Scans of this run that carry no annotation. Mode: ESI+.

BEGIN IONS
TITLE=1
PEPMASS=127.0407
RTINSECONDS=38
127.039 100
84.960 66
102.967 5
82.074 5
84.045 4
80.051 3
120.980 3
END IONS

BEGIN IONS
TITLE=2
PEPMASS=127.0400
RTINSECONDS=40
127.040 100
84.960 48
102.969 12
120.980 6
81.075 3
114.977 3
END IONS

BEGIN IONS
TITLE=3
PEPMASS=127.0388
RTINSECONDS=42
127.039 100
84.960 55
82.066 10
102.967 8
109.030 6
114.025 5
108.095 4
END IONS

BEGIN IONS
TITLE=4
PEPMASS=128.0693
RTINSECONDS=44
128.066 100
86.969 65
99.019 40
97.991 38
END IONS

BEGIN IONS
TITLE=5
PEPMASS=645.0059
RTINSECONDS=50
616.867 100
587.036 92
422.427 83
397.975 72
470.276 69
521.842 69
370.871 67
449.073 67
611.211 61
83.010 58
527.148 58
98.995 56
340.992 56
377.901 56
END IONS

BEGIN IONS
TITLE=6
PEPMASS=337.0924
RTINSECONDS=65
133.092 100
314.948 79
140.066 67
189.013 64
190.988 62
194.079 60
177.135 57
217.948 57
335.148 55
134.013 52
178.935 52
250.941 52
331.216 52
188.012 48
END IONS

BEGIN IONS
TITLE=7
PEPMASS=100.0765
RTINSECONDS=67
100.075 100
81.071 7
END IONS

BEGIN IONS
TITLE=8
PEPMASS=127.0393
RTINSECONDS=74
127.040 100
84.959 28
102.968 16
103.971 4
82.979 4
108.045 4
86.957 3
82.063 3
END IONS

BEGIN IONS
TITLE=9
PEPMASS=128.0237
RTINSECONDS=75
110.065 100
118.035 85
84.960 67
END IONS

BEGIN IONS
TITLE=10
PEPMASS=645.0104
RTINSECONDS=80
645.004 100
594.946 67
372.932 64
289.142 63
237.041 48
222.012 47
536.075 47
498.517 45
357.231 44
385.873 42
473.345 42
320.961 41
350.011 41
572.107 41
END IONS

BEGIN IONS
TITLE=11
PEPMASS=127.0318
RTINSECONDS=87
84.959 100
102.973 12
125.027 7
75.951 6
END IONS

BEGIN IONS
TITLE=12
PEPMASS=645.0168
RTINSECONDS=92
645.009 100
553.182 62
635.278 58
414.904 52
415.346 52
447.789 48
323.192 46
361.424 46
344.967 43
431.042 43
572.756 42
220.928 40
306.305 40
327.004 40
END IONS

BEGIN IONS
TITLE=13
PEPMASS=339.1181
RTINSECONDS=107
337.108 100
339.118 20
117.149 9
337.061 8
241.974 7
251.993 7
253.153 6
101.949 6
291.942 6
215.974 6
100.114 5
258.931 5
277.139 5
330.869 5
END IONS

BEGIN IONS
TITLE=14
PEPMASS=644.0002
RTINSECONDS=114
388.872 100
360.796 79
405.790 64
357.884 60
507.295 55
465.823 50
444.947 48
486.437 47
641.007 47
183.034 45
489.807 45
523.173 45
395.370 43
512.047 43
END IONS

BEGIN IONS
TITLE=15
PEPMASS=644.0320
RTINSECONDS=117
524.638 100
451.762 77
149.067 72
403.812 72
335.858 64
484.840 64
477.472 59
305.337 57
553.540 55
399.490 53
567.895 53
473.793 51
641.479 45
360.380 43
END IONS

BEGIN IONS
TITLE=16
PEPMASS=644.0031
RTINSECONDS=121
644.007 100
485.929 14
134.980 12
435.005 10
567.513 10
501.906 9
494.862 9
410.910 9
601.832 8
290.096 8
606.386 8
369.826 8
500.689 8
469.879 7
END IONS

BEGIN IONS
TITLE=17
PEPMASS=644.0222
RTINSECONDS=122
644.014 100
540.888 13
246.924 12
622.904 11
417.849 10
421.051 9
446.080 9
487.304 9
380.346 9
185.956 8
416.915 8
565.824 8
237.016 8
508.519 8
END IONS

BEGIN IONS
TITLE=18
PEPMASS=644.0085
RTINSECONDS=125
644.015 100
538.148 12
324.929 10
140.049 8
488.323 8
493.278 8
378.142 8
537.981 8
476.801 7
467.999 7
527.479 7
549.876 6
282.039 6
305.851 6
END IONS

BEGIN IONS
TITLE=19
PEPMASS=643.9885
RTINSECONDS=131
464.901 100
368.212 88
468.409 88
433.938 81
480.967 63
274.908 56
449.918 56
352.907 53
425.766 51
641.008 51
126.041 49
610.316 49
489.223 47
511.886 47
END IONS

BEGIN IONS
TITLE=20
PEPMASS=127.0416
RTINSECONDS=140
127.039 100
84.961 40
102.969 10
120.983 8
96.018 7
112.997 7
END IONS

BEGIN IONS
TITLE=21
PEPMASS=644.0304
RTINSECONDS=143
483.469 100
553.010 80
537.860 78
350.025 73
578.894 73
83.021 71
454.954 58
562.919 58
540.595 56
226.959 53
443.903 53
428.475 51
614.194 51
294.055 49
END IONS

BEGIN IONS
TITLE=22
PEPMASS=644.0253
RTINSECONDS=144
543.469 100
556.911 93
310.131 86
355.236 79
390.024 70
558.293 67
557.005 65
384.850 63
502.482 63
549.386 63
575.282 63
477.894 58
497.911 58
525.947 58
END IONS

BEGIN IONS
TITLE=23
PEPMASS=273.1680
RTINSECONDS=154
273.168 100
230.023 15
228.952 14
227.004 13
223.140 11
241.046 11
149.059 10
83.024 10
177.012 9
145.035 9
166.980 9
233.075 9
271.258 9
214.923 8
END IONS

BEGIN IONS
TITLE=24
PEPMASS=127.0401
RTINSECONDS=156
127.041 100
84.961 56
102.974 8
120.981 7
102.947 6
109.027 5
108.046 5
END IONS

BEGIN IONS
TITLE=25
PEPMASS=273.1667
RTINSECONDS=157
273.167 100
232.130 11
251.926 10
238.096 9
254.908 9
220.957 8
156.937 8
209.952 7
246.067 7
227.057 6
234.950 6
149.135 6
176.941 5
END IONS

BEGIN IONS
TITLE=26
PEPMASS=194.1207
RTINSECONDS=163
135.046 100
152.950 75
101.028 47
153.951 38
98.983 35
161.147 34
146.967 32
100.998 30
179.010 30
147.000 29
151.950 29
167.019 28
174.882 28
182.869 27
END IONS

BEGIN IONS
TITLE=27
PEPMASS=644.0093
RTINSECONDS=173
644.011 100
576.446 14
509.861 12
599.615 10
550.634 9
620.982 9
382.969 9
395.035 9
290.920 8
502.799 8
506.855 8
542.413 8
472.387 8
547.350 8
END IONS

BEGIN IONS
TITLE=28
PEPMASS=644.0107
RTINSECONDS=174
644.011 100
574.108 10
321.124 10
355.841 8
400.799 8
544.060 8
551.857 8
438.360 7
439.160 7
467.210 7
562.004 7
564.373 7
357.229 6
402.911 6
END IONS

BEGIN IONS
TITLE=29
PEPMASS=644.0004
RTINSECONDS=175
517.263 100
580.935 79
504.526 77
372.997 75
515.937 73
120.079 69
551.318 67
358.070 62
334.138 60
613.471 60
414.102 58
549.863 58
567.428 58
641.014 58
END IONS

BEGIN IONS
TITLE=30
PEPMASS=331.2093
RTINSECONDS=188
331.209 100
329.197 14
149.061 11
105.033 6
289.130 5
224.013 4
325.002 4
136.924 4
288.014 4
220.049 4
285.047 4
319.193 4
278.117 4
245.065 4
END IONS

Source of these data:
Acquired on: impact
Method: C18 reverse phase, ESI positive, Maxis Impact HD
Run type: blank
Dataset: Malawi Legume Study
